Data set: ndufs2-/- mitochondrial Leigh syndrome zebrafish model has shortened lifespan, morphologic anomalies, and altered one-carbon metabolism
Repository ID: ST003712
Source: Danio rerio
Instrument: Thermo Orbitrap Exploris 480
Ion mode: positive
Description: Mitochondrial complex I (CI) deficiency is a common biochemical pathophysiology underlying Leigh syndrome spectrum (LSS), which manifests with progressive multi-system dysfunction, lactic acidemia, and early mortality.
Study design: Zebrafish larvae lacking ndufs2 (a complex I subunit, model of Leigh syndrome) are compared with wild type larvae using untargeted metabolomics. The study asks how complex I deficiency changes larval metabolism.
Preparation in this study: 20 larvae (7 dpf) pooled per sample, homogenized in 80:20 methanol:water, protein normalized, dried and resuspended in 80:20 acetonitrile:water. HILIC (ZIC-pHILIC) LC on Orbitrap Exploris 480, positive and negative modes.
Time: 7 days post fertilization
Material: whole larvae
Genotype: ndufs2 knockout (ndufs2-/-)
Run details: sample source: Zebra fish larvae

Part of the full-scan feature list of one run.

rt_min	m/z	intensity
10.15	294.102	7.5e5
10.15	381.151	1.1e5
10.15	135.085	8.0e4
10.17	117.102	7.6e5
10.17	100.076	6.0e5
10.17	215.081	1.7e5
10.17	649.923	1.5e5
10.17	261.998	9.2e4
10.17	1058.538	9.0e4
10.17	211.137	8.9e4
10.17	837.058	8.3e4
10.17	328.932	8.1e4
10.19	627.941	8.2e5
10.19	224.042	5.0e5
10.19	187.001	3.5e5
10.19	208.983	3.2e5
10.19	285.070	1.7e5
10.19	221.008	1.5e5
10.19	711.128	1.0e5
10.19	202.998	9.3e4
10.19	1058.356	8.9e4
10.19	377.131	8.1e4
10.19	206.156	8.1e4
10.22	263.088	1.6e6
10.22	158.913	5.2e5
10.22	305.099	5.0e5
10.22	245.077	4.6e5
10.22	174.887	2.9e5
10.22	257.933	1.7e5
10.22	137.983	1.5e5
10.22	327.081	1.3e5
10.22	343.055	1.1e5
10.22	1144.681	1.1e5
10.22	252.978	1.0e5
10.22	236.890	8.8e4
10.24	142.939	7.0e5
10.24	278.862	6.0e5
10.24	294.836	3.2e5
10.24	235.093	1.2e5
10.24	1144.483	1.1e5
10.24	450.889	9.7e4
10.24	1144.784	9.1e4
10.24	429.013	8.0e4
10.27	249.072	1.3e6
10.27	271.054	2.4e5
10.27	144.982	1.3e5
10.27	363.116	1.1e5
10.27	287.028	9.1e4
10.27	509.265	8.6e4
10.29	239.149	1.9e5
10.29	382.838	1.4e5
10.29	220.916	1.1e5
10.29	1058.629	9.7e4
10.31	262.888	4.5e5
10.31	377.002	2.3e5
10.31	398.812	2.3e5
10.31	206.651	1.5e5
10.31	152.057	1.4e5
10.31	298.993	1.3e5
10.31	164.128	1.3e5
10.31	314.967	1.2e5
10.31	644.042	8.2e4
10.34	355.020	1.3e6
10.34	444.033	1.2e6
10.34	136.062	1.0e6
10.34	606.086	7.8e5
10.34	562.200	3.2e5
10.34	160.061	2.7e5
10.34	628.068	1.9e5
10.34	264.054	1.7e5
10.34	414.786	1.5e5
10.34	556.139	1.4e5
10.34	466.015	1.2e5
10.34	584.182	1.0e5
10.34	392.976	8.7e4
10.34	206.149	8.0e4
10.34	650.050	8.0e4
10.36	888.073	2.8e5
10.36	134.045	1.2e5
10.36	329.039	9.3e4
10.39	291.083	2.4e5
10.39	313.065	1.6e5
10.39	295.103	1.1e5
10.39	861.349	1.1e5
10.39	542.123	8.2e4
10.41	307.020	1.4e5
10.41	164.921	1.4e5
10.41	302.064	1.2e5
10.41	169.050	1.2e5
10.43	180.895	1.4e5
10.43	267.027	1.2e5
10.43	126.055	1.2e5
10.43	285.038	1.1e5
10.46	1153.792	9.9e4
10.48	548.167	1.9e5
10.48	1135.488	1.4e5
10.48	259.022	1.1e5
10.51	1048.993	1.4e5
10.51	143.082	8.0e4
10.53	528.941	5.4e5
10.53	372.949	1.2e5
10.53	180.087	1.1e5
10.53	674.929	1.1e5
10.53	485.974	8.5e4
10.53	228.196	8.4e4
10.53	566.926	8.3e4
10.55	524.957	1.7e6
10.55	528.928	9.0e5
10.55	522.933	7.4e5
10.55	565.983	6.1e5
10.55	523.973	5.5e5
10.55	990.916	4.4e5
10.55	544.915	3.5e5
10.55	544.902	3.2e5
10.55	604.923	2.7e5
10.55	968.947	2.7e5
10.55	563.950	2.0e5
10.55	477.184	1.8e5
10.55	1012.898	1.6e5
10.55	569.955	1.6e5
10.55	648.888	1.1e5
10.55	1012.884	1.1e5
10.55	262.051	1.0e5
10.55	990.930	1.0e5
10.55	550.923	9.3e4
10.55	1013.943	9.0e4
10.55	564.988	8.9e4
10.55	546.900	8.3e4
10.58	887.996	2.3e5
10.58	626.905	1.3e5
10.58	478.125	1.2e5
10.58	568.921	1.1e5
10.58	600.116	1.0e5
10.58	566.897	9.3e4
10.58	584.895	8.1e4
10.60	195.123	3.1e5
10.60	97.028	1.4e5
10.63	192.123	9.2e5
10.63	122.081	3.1e5
10.63	945.823	2.8e5
10.63	158.013	2.1e5
10.63	854.125	8.8e4
10.65	315.081	1.1e6
10.65	175.144	5.9e5
10.65	698.974	5.2e5
10.65	230.150	3.2e5
10.65	306.076	2.5e5
10.65	720.956	1.9e5
10.65	331.055	1.2e5
10.65	166.055	1.0e5
10.65	989.932	1.0e5
10.65	742.938	8.7e4
10.67	183.062	1.7e6
10.67	199.039	2.7e5
10.67	142.035	2.4e5
10.67	1154.093	2.3e5
10.67	365.050	1.7e5
10.67	1153.893	1.1e5
10.67	309.166	1.0e5
10.67	722.001	8.9e4
10.70	315.068	1.1e6
10.70	274.041	8.2e5
10.70	275.025	5.4e5
10.70	215.017	4.2e5
10.70	316.052	3.8e5
10.70	297.057	3.4e5
10.70	292.052	2.6e5
10.70	230.991	1.8e5
10.70	331.154	1.1e5
10.70	1153.792	9.9e4
10.70	409.020	8.3e4
10.72	165.051	1.4e6
10.72	201.072	4.7e5
10.72	546.989	4.5e5
10.72	407.032	4.4e5
10.72	697.989	3.9e5
10.72	256.031	3.6e5
10.72	140.002	3.2e5
10.72	297.007	2.7e5
10.72	122.083	2.7e5
10.72	1154.193	2.7e5
10.72	429.014	2.6e5
10.72	962.413	2.0e5
10.72	160.046	1.4e5
10.72	719.971	1.3e5
10.72	275.042	1.3e5
10.72	164.067	1.2e5
10.72	312.981	1.2e5
10.72	333.079	1.1e5
10.72	603.939	1.1e5
10.72	444.987	1.1e5
10.72	268.947	9.4e4
10.72	945.572	9.2e4
10.72	609.940	8.3e4
10.75	505.975	7.5e5
10.75	181.029	5.5e5
10.75	236.999	5.4e5
10.75	527.944	5.4e5
10.75	564.999	3.6e5
10.75	521.949	2.6e5
10.75	527.957	2.0e5
10.75	543.918	1.7e5
10.75	406.147	1.4e5
10.75	124.025	1.3e5
10.75	316.069	1.2e5
10.75	522.989	1.2e5
10.75	194.103	1.1e5
10.75	741.954	9.1e4
10.75	334.963	8.7e4
10.77	252.973	4.2e5
10.77	1031.442	2.6e5
10.77	729.073	1.9e5
10.77	543.931	1.6e5
10.77	768.069	1.3e5
10.77	250.052	1.2e5
10.77	216.135	9.2e4
10.77	82.900	9.0e4
10.79	768.082	3.6e5
10.79	403.133	2.7e5
10.79	790.064	1.2e5
10.79	784.056	1.0e5
10.82	170.129	1.7e6
10.82	1154.294	2.4e5
10.82	1154.494	1.8e5
10.82	888.459	9.8e4
10.84	1073.193	3.3e5
10.84	203.154	9.5e4
10.84	274.955	8.5e4
10.86	158.129	1.1e5
10.86	172.108	1.1e5
10.86	341.004	8.8e4
10.89	204.148	1.9e5
10.89	257.161	1.3e5
10.89	1154.794	9.0e4
10.89	177.124	8.9e4
10.91	161.129	9.7e5
10.91	143.118	1.4e5
10.91	322.993	8.4e4
10.94	384.968	1.5e5
10.94	400.942	1.1e5
10.96	266.160	2.2e5
10.96	126.092	1.2e5
10.96	424.103	1.0e5
10.98	180.904	1.1e5
10.98	245.161	1.0e5
11.01	227.655	2.6e5
11.01	157.080	1.6e5
11.01	146.165	1.1e5
11.01	158.922	9.3e4
11.01	164.930	8.3e4
11.06	157.061	9.1e4
11.08	189.160	7.5e5
11.08	298.188	2.5e5
11.10	136.062	7.7e5
11.10	122.083	1.2e5
11.13	367.095	9.0e4
11.15	194.118	4.6e5
11.15	737.995	1.1e5
11.15	605.948	9.6e4
11.18	561.955	4.8e5
11.18	315.080	4.7e5
11.18	643.945	3.0e5
11.18	431.936	1.6e5
11.18	665.927	1.4e5
11.18	1134.385	1.2e5
11.18	583.924	1.2e5
11.20	545.981	1.4e6
11.20	605.005	1.2e6
11.20	586.995	1.2e6
11.20	220.647	1.0e6
11.20	89.071	8.8e5
11.20	567.950	4.2e5
11.20	567.963	3.7e5
11.20	524.996	2.6e5
11.20	561.946	2.5e5
11.20	583.936	2.2e5
11.20	601.935	2.2e5
11.20	293.098	2.1e5
11.20	527.958	1.9e5
11.20	440.288	1.7e5
11.20	562.995	1.4e5
11.20	359.255	1.3e5
11.20	1090.944	1.3e5
11.20	638.015	1.2e5
11.20	583.965	9.5e4
11.20	376.908	9.0e4
11.20	623.917	8.1e4
11.22	585.961	6.0e5
11.22	1049.175	3.5e5
11.22	194.139	2.9e5
11.22	1068.959	2.7e5
11.22	1046.990	2.4e5
11.22	152.057	2.2e5
11.22	687.909	1.4e5
11.22	403.133	1.4e5
11.22	589.945	1.1e5
11.22	605.919	1.1e5
11.22	581.005	1.1e5
11.22	607.978	9.0e4
11.25	185.129	4.3e5
11.25	607.943	1.0e5
11.25	1154.494	9.6e4
11.25	523.986	9.2e4
11.27	464.082	3.7e5
11.27	962.329	2.1e5
11.32	887.842	1.3e5
11.32	357.242	1.3e5
11.32	1031.350	8.2e4
11.34	499.081	1.5e5
11.34	185.630	9.5e4
11.39	283.176	8.3e4
11.41	598.069	9.8e5
11.41	603.024	7.8e5
11.41	358.248	3.4e5
11.41	625.006	3.3e5
11.41	640.980	2.4e5
11.41	422.037	1.5e5
11.41	662.962	1.3e5
11.41	304.049	1.2e5
11.41	646.988	1.1e5
11.44	250.038	3.7e5
11.44	618.998	2.7e5
11.44	426.992	1.3e5
11.44	581.042	8.6e4
11.46	176.140	3.1e5
11.46	434.986	3.0e5
11.46	888.458	1.1e5
11.49	642.095	1.4e5
11.49	362.986	1.1e5
11.49	358.031	9.4e4
11.51	341.004	6.5e5
11.51	945.906	1.3e5
11.53	296.044	1.2e5
11.58	116.071	1.3e6
11.58	115.087	2.9e5
11.63	1120.335	9.7e4
11.65	364.100	2.2e5
11.65	160.902	1.9e5
11.68	114.067	1.6e5
11.70	1135.187	1.0e5
11.73	146.165	3.7e5
11.73	233.161	1.2e5
11.73	303.203	8.9e4
11.77	208.170	2.4e5
11.82	142.948	1.2e5
11.85	144.928	3.2e5
11.87	89.071	9.5e5
11.87	247.166	4.3e5
11.87	180.904	1.2e5
11.87	164.930	1.1e5
11.90	189.135	4.0e5
11.90	169.134	1.2e5
11.90	452.882	8.7e4
11.99	374.904	1.2e5
11.99	390.878	1.0e5
11.99	279.156	8.9e4
12.04	325.161	2.7e5
12.04	124.059	8.3e4
12.06	393.949	1.5e5
12.06	298.945	9.8e4
12.09	128.954	1.7e5
12.13	153.064	2.0e5
12.16	409.020	1.1e5
12.25	285.193	8.6e4
12.28	144.102	1.7e5
12.28	189.074	1.1e5
12.30	161.129	1.1e6
12.30	403.997	2.6e5
12.30	260.197	2.6e5
12.30	388.023	2.4e5
12.30	367.045	1.3e5
12.33	250.025	1.6e5
12.33	464.006	1.5e5
12.33	187.108	1.1e5
12.35	382.015	8.2e5
12.35	689.087	4.9e5
12.35	1134.786	2.4e5
12.35	1049.175	2.3e5
12.35	711.069	2.3e5
12.35	122.083	1.1e5
12.35	313.144	1.0e5
12.37	315.080	1.3e6
12.37	150.113	1.2e6
12.37	240.051	7.7e5
12.37	667.105	7.7e5
12.37	293.098	6.2e5
12.37	403.133	3.9e5
12.37	380.131	2.8e5
12.37	163.133	2.6e5
12.37	725.067	2.4e5
12.37	705.061	2.4e5
12.37	190.108	2.4e5
12.37	443.152	2.2e5
12.37	727.043	2.1e5
12.37	1010.158	2.1e5
12.37	422.037	2.1e5
12.37	151.097	1.9e5
12.37	140.986	1.7e5
12.37	1046.139	1.6e5
12.37	986.200	1.4e5
